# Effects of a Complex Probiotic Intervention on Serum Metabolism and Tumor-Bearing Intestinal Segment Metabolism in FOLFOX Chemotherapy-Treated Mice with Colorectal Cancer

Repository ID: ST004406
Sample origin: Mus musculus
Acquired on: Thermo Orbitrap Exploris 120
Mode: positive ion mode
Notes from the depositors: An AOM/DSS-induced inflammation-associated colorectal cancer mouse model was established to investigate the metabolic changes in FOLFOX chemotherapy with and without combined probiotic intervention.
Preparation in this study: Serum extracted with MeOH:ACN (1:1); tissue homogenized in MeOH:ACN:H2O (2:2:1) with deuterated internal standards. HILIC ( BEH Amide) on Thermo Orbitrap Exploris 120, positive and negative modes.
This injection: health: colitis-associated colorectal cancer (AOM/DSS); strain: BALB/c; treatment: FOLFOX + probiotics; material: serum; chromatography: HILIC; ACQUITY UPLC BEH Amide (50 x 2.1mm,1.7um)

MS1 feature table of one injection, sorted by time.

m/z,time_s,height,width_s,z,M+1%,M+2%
399.145,282,9.6e4,31,-,-,-
345.077,282,6.4e4,5,-,-,-
172.108,282,5.5e4,16,-,-,-
973.927,282,5.3e4,9,-,-,-
375.224,283,4.8e5,2,-,-,-
289.140,283,1.1e5,27,-,-,-
222.154,283,7.2e4,12,-,-,-
1095.914,283,7.2e4,11,-,-,-
170.101,283,5.5e4,12,-,-,-
1094.165,283,5.4e4,23,-,-,-
874.837,283,5.3e4,15,-,-,-
194.033,283,5.1e4,43,-,-,-
110.071,284,2.2e6,7,1,6,-
171.096,284,4.9e5,56,-,-,-
157.074,284,3.1e5,53,-,-,-
427.095,284,1.3e5,22,-,-,-
234.054,284,5.5e4,44,-,-,-
642.326,285,1.6e5,5,3,120,-
95.060,285,1.2e5,66,-,-,-
204.147,285,8.1e4,16,-,-,-
284.171,285,5.1e4,38,-,-,-
242.642,285,1.3e6,4,2,25,-
124.087,285,2.7e5,56,-,-,-
484.277,285,2.2e5,4,-,-,-
664.786,285,1.3e5,3,2,73,-
1091.041,285,8.8e4,36,-,-,-
613.159,285,7.4e4,21,-,-,-
370.074,285,5.8e4,18,-,-,-
156.085,286,2.7e5,54,-,-,-
1093.169,286,1.6e5,29,-,-,-
158.081,286,1.3e5,58,-,-,-
82.053,286,7.7e4,55,-,-,-
1039.148,286,6.1e4,10,-,-,-
93.045,286,4.8e4,55,-,-,-
83.060,287,1.0e6,21,-,-,-
232.165,287,5.6e4,15,-,-,-
115.087,288,2.1e6,4,-,-,-
70.065,288,6.2e5,4,-,-,-
971.597,288,9.0e4,30,-,-,-
145.097,288,5.3e4,96,-,-,-
969.705,288,4.8e4,14,-,-,-
205.155,288,3.8e5,15,-,-,-
218.150,288,1.6e5,16,-,-,-
200.023,288,7.4e4,63,-,-,-
156.068,289,2.3e5,40,-,-,-
1090.793,289,1.5e5,18,-,-,-
876.440,289,1.0e5,22,-,-,-
133.090,289,6.3e4,9,-,-,-
134.094,289,5.8e4,18,-,-,-
974.039,289,5.3e4,7,-,-,-
177.061,289,4.6e4,15,-,-,-
923.463,289,4.5e4,15,-,-,-
174.124,290,4.7e5,12,-,-,-
1093.542,290,9.6e4,36,-,-,-
874.338,290,6.3e4,29,-,-,-
274.013,290,5.0e4,38,-,-,-
220.926,290,4.6e4,32,-,-,-
301.152,291,1.1e5,3,-,-,-
175.144,291,9.7e4,46,-,-,-
876.241,291,8.5e4,31,-,-,-
874.638,291,6.6e4,20,-,-,-
1091.414,291,6.2e4,22,-,-,-
203.140,291,5.2e4,10,-,-,-
156.113,291,5.1e4,7,-,-,-
875.940,291,4.7e4,16,-,-,-
188.139,292,5.9e5,12,1,9,9
175.111,292,3.0e5,24,-,-,-
1092.796,292,2.0e5,34,-,-,-
116.090,292,1.3e5,23,-,-,-
874.537,292,9.4e4,23,-,-,-
973.377,292,6.0e4,17,3,91,-
1038.521,292,4.6e4,16,-,-,-
116.076,292,4.5e4,22,-,-,-
189.135,292,6.8e5,22,1,7,-
1038.771,292,9.4e4,10,-,-,-
133.104,292,6.9e4,23,-,-,-
1186.880,292,5.2e4,21,-,-,-
1095.913,292,4.5e4,21,-,-,-
175.127,293,2.2e5,22,-,-,-
971.707,293,1.0e5,12,-,-,-
216.134,293,8.2e4,75,-,-,-
175.097,293,4.7e4,21,-,-,-
191.139,294,2.3e6,18,1,9,-
70.065,294,6.9e5,24,-,-,-
117.074,294,3.2e5,27,-,-,-
175.129,294,2.7e5,26,-,-,-
240.111,294,2.4e5,3,-,-,-
130.097,294,2.3e5,25,-,-,-
197.101,294,6.2e4,18,-,-,-
141.066,294,5.4e4,100,-,-,-
260.197,295,2.6e5,5,-,-,-
175.106,295,1.4e5,12,-,-,-
876.639,295,6.9e4,27,-,-,-
127.098,295,5.2e4,51,-,-,-
158.092,295,2.5e5,23,-,-,-
521.272,295,2.0e5,8,2,32,-
272.018,295,1.3e5,42,-,-,-
319.161,295,1.1e5,22,-,-,-
874.437,295,9.2e4,22,-,-,-
1038.896,295,7.1e4,29,-,-,-
133.091,295,6.1e4,24,-,-,-
147.105,295,5.4e4,4,-,-,-
176.116,296,6.0e5,24,-,-,-
521.021,296,2.1e5,8,2,68,-
152.071,296,1.6e5,115,-,-,-
191.077,296,1.3e5,14,-,-,-
1090.667,296,1.2e5,18,-,-,-
1039.022,296,6.4e4,25,-,-,-
973.927,296,5.5e4,11,-,-,-
253.096,296,5.1e4,25,-,-,-
130.086,297,2.2e6,18,1,6,-
129.102,297,2.4e5,34,-,-,-
876.341,297,1.1e5,20,-,-,-
157.108,297,1.1e5,23,-,-,-
876.140,297,9.3e4,29,-,-,-
876.539,297,8.5e4,19,-,-,-
971.819,297,7.6e4,9,-,-,-
190.157,297,6.8e4,13,-,-,-
694.360,297,6.5e4,6,3,75,-
1095.292,297,5.8e4,17,-,-,-
147.120,297,5.3e4,11,-,-,-
923.798,297,4.6e4,5,-,-,-
144.102,298,1.6e5,21,-,-,-
971.486,298,1.1e5,15,-,-,-
874.739,298,8.0e4,19,-,-,-
175.103,298,5.6e4,17,-,-,-
84.081,298,6.8e5,20,-,-,-
1038.646,298,9.2e4,14,-,-,-
169.095,298,8.5e4,12,-,-,-
159.113,298,5.0e4,103,-,-,-
106.086,300,1.5e5,116,-,-,-
876.040,300,6.2e4,21,-,-,-
189.151,300,4.7e4,10,-,-,-
357.250,301,9.4e5,5,1,20,-
208.156,301,1.9e5,13,-,-,-
179.128,301,1.5e5,5,-,-,-
109.076,301,1.2e5,74,-,-,-
151.062,301,1.1e5,102,-,-,-
297.145,301,9.2e4,40,-,-,-
98.060,301,8.2e4,83,-,-,-
161.128,301,1.6e6,14,1,7,-
148.111,301,7.6e4,15,-,-,-
391.961,301,7.4e4,39,-,-,-
175.101,301,6.0e4,18,-,-,-
147.120,301,4.4e4,11,-,-,-
875.940,301,4.4e4,3,-,-,-
175.132,302,1.2e5,20,-,-,-
876.737,302,6.0e4,5,-,-,-
369.250,304,1.4e5,5,-,-,-
185.128,304,5.4e4,30,-,-,-
175.143,305,1.1e6,10,1,9,-
103.087,305,4.6e4,46,-,-,-
151.626,305,7.7e5,6,2,15,-
139.051,305,5.0e4,86,-,-,-
309.166,306,1.0e6,22,1,13,-
1093.789,306,7.2e4,7,-,-,-
175.135,306,7.2e4,12,-,-,-
124.039,306,5.9e4,95,-,-,-
156.091,306,4.6e4,12,-,-,-
298.187,307,3.0e5,12,1,15,-
228.090,307,9.5e4,37,-,-,-
197.989,308,8.9e4,66,-,-,-
158.165,308,7.5e4,79,-,-,-
99.092,311,8.7e4,26,-,-,-
223.045,311,6.3e4,76,-,-,-
316.188,311,6.0e4,27,-,-,-
156.069,312,1.5e5,18,-,-,-
263.176,312,5.7e4,97,-,-,-
105.070,312,5.1e4,44,-,-,-
92.071,312,4.9e4,77,-,-,-
332.163,312,4.7e4,38,-,-,-
114.066,312,8.1e5,110,-,-,-
104.071,312,5.4e5,94,-,-,-
74.060,312,5.1e5,56,-,-,-
246.243,312,5.6e4,35,-,-,-
83.060,313,1.4e6,41,-,-,-
97.076,313,6.6e5,104,1,6,-
146.081,313,1.9e5,94,1,12,-
206.152,313,1.1e5,10,2,23,-
317.115,313,5.7e4,62,-,-,-
108.044,313,4.8e4,60,-,-,-
218.211,313,4.6e4,46,-,-,-
202.180,314,1.2e5,121,-,-,-
106.065,315,6.3e4,31,-,-,-
230.248,315,5.6e4,13,-,-,-
120.081,316,1.6e5,20,-,-,-
199.108,316,9.5e4,70,-,-,-
122.081,316,9.5e5,84,1,4,-
301.141,316,1.2e5,88,1,18,-
177.139,316,8.7e4,25,-,-,-
616.177,316,8.5e4,21,1,45,-
191.154,316,7.6e4,20,-,-,-
165.139,316,6.8e4,28,-,-,-
151.123,318,7.3e4,28,-,-,-
276.207,318,5.4e4,16,-,-,-
156.070,319,7.4e4,4,-,-,-
663.455,319,5.6e4,8,1,48,-
207.149,319,4.8e4,99,-,-,-
250.178,320,1.2e5,50,-,-,-
238.192,320,4.6e4,85,-,-,-
205.170,321,5.7e4,20,-,-,-
135.121,321,4.7e4,121,-,-,-
130.159,326,4.5e5,15,1,9,-
382.878,326,4.9e4,36,-,-,-
260.213,326,9.1e4,18,-,-,-
246.197,326,7.7e4,23,-,-,-
183.149,327,6.1e4,28,-,-,-
250.988,335,1.1e5,23,-,-,-
338.342,340,2.4e5,26,1,24,-
647.460,344,1.4e5,21,1,45,11
445.185,345,5.3e4,46,1,25,-
74.097,357,1.5e6,8,-,-,-
